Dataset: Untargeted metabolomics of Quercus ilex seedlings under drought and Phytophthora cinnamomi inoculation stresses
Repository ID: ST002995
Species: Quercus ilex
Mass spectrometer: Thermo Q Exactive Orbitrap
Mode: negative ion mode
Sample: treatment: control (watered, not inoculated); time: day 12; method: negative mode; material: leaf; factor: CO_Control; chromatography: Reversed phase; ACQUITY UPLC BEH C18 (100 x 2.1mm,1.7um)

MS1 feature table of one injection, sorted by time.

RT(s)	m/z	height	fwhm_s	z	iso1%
295	525.218	6.2e6	3	1	26
295	377.181	5.6e6	3	1	19
295	527.235	3.1e6	3	1	26
295	433.208	2.0e6	1	1	23
295	467.213	1.3e6	3	1	19
295	577.190	8.8e5	3	1	28
296	375.166	2.9e6	3	1	18
296	351.129	1.5e6	3	1	17
296	295.079	9.3e5	3	1	22
296	287.067	1.4e6	3	1	22
296	563.234	2.6e6	3	1	35
296	444.130	9.7e5	3	-	-
297	571.203	4.7e6	3	1	29
297	451.218	4.4e6	3	1	23
297	525.197	1.3e6	3	-	-
297	448.182	8.2e6	4	1	21
297	503.122	7.9e6	4	1	33
297	493.193	5.9e6	3	1	25
297	517.138	5.8e6	5	1	33
297	357.119	4.6e6	3	1	18
297	517.265	3.8e6	3	1	32
297	551.151	3.7e6	5	1	23
297	385.186	3.6e6	3	1	21
297	485.111	1.2e6	3	-	-
297	107.800	1.2e6	4	-	-
297	569.188	9.4e5	3	-	-
297	561.150	9.2e5	4	-	-
297	449.109	9.2e5	3	-	-
298	199.097	1.9e6	3	-	-
298	313.056	1.7e6	3	1	16
298	461.129	1.3e6	3	1	21
298	689.211	1.1e6	3	1	31
298	100.933	5.8e6	9	-	-
298	497.169	3.0e6	4	1	28
298	927.111	2.8e6	3	1	45
298	629.078	1.3e6	2	1	29
298	134.895	1.1e6	4	-	-
298	587.307	6.7e6	3	1	31
298	631.094	6.2e6	3	1	32
298	391.103	5.5e6	3	1	21
298	407.110	2.8e6	3	1	19
298	531.038	1.7e6	3	1	23
298	441.083	1.4e6	3	-	-
298	315.106	8.9e5	3	-	-
299	505.097	1.4e6	3	-	-
299	269.100	2.4e6	3	1	13
299	181.051	1.1e6	3	-	-
299	215.092	1.7e6	2	1	14
299	281.139	1.2e6	3	1	29
300	393.176	9.4e6	5	1	19
300	817.386	1.9e6	2	1	44
300	485.188	1.7e6	3	1	23
300	530.108	1.0e6	5	-	-
300	537.173	1.3e6	4	1	29
300	481.171	2.7e6	3	1	26
300	495.151	1.5e6	3	1	19
300	529.250	1.5e6	3	1	29
300	443.156	1.2e6	3	-	-
300	451.124	1.2e6	3	1	24
301	366.119	6.7e6	3	1	20
301	405.130	4.7e6	2	1	20
301	539.176	2.9e6	5	1	32
301	407.062	1.7e6	3	1	21
301	523.182	1.5e6	3	1	28
301	216.928	8.4e5	4	-	-
302	239.092	6.2e6	2	1	14
302	119.050	2.3e6	3	-	-
302	391.161	1.5e6	7	1	21
302	553.192	9.3e5	3	1	29
302	433.208	3.3e6	3	1	27
302	78.959	2.8e6	7	-	-
302	501.196	1.0e6	3	1	25
302	361.140	9.1e5	3	1	28
302	305.030	8.6e5	3	1	19
303	613.192	3.8e6	3	1	35
303	555.075	3.6e6	3	1	27
303	593.245	1.1e6	3	1	30
303	477.059	9.7e5	3	1	18
303	357.119	9.5e5	3	1	24
303	583.185	8.0e6	3	1	25
303	567.169	3.6e6	3	1	22
303	507.207	2.2e6	3	1	25
303	339.129	1.6e6	3	1	15
303	505.170	1.5e6	3	1	24
303	539.059	1.3e6	3	1	24
303	415.161	1.0e6	4	-	-
303	521.187	8.9e5	3	1	27
303	113.989	6.9e6	5	-	-
303	385.114	3.7e6	3	1	18
303	469.192	2.2e6	3	1	23
303	435.223	1.0e6	3	-	-
303	734.123	9.9e5	3	2	79
303	447.187	8.6e5	4	-	-
304	571.203	3.1e6	3	1	34
304	125.024	1.7e6	212	-	-
304	427.182	1.4e6	3	1	25
304	211.025	1.1e6	3	-	-
304	639.190	8.3e5	3	1	33
304	491.154	6.6e6	3	1	20
304	525.198	4.2e6	4	1	31
